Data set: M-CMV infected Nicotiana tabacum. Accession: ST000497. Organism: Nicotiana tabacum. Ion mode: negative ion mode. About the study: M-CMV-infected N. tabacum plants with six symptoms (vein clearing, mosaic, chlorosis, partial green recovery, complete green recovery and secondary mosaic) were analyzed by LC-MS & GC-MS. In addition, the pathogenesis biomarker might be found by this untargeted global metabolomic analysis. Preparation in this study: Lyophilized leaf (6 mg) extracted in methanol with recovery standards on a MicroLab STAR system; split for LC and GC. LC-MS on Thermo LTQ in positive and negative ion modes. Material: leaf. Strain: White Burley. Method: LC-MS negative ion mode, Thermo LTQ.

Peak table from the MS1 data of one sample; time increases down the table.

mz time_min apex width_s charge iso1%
666.3 1.65 1.5e3 2 - -
110.1 1.66 1.2e3 2 - -
160.2 1.66 1.0e3 3 - -
357.2 1.67 2.1e3 2 - -
325.1 1.67 1.4e3 4 1 26
231.1 1.67 1.2e3 5 - -
370.2 1.67 1.0e3 2 - -
111.2 1.68 2.2e3 4 - -
391.0 1.68 1.4e3 2 1 36
206.2 1.68 1.2e3 4 - -
352.2 1.69 2.9e3 3 - -
430.2 1.69 2.9e3 2 1 31
178.3 1.69 2.7e3 7 - -
267.1 1.69 2.1e3 2 - -
249.0 1.69 1.5e3 4 - -
266.2 1.69 1.4e3 2 - -
375.0 1.69 1.2e3 2 - -
377.1 1.69 9.5e2 3 - -
437.0 1.69 8.6e2 2 - -
481.4 1.69 7.4e2 2 1 50
369.1 1.70 2.5e3 2 - -
301.1 1.70 1.7e3 4 - -
236.1 1.70 9.3e2 5 - -
259.0 1.70 7.2e2 6 - -
571.2 1.71 1.2e3 4 - -
361.2 1.71 1.2e3 3 - -
434.2 1.71 1.0e3 4 - -
384.2 1.71 9.7e2 4 - -
278.5 1.71 9.4e2 6 - -
367.1 1.72 2.4e3 1 1 34
529.2 1.72 1.7e3 2 1 31
433.3 1.72 1.1e3 3 - -
389.0 1.72 7.4e2 6 - -
307.1 1.72 1.7e3 2 - -
160.2 1.72 1.0e3 4 - -
392.9 1.72 8.8e2 8 - -
273.1 1.72 7.8e2 2 - -
280.6 1.72 7.3e2 5 - -
351.1 1.73 1.9e3 5 - -
358.2 1.74 2.1e3 1 1 35
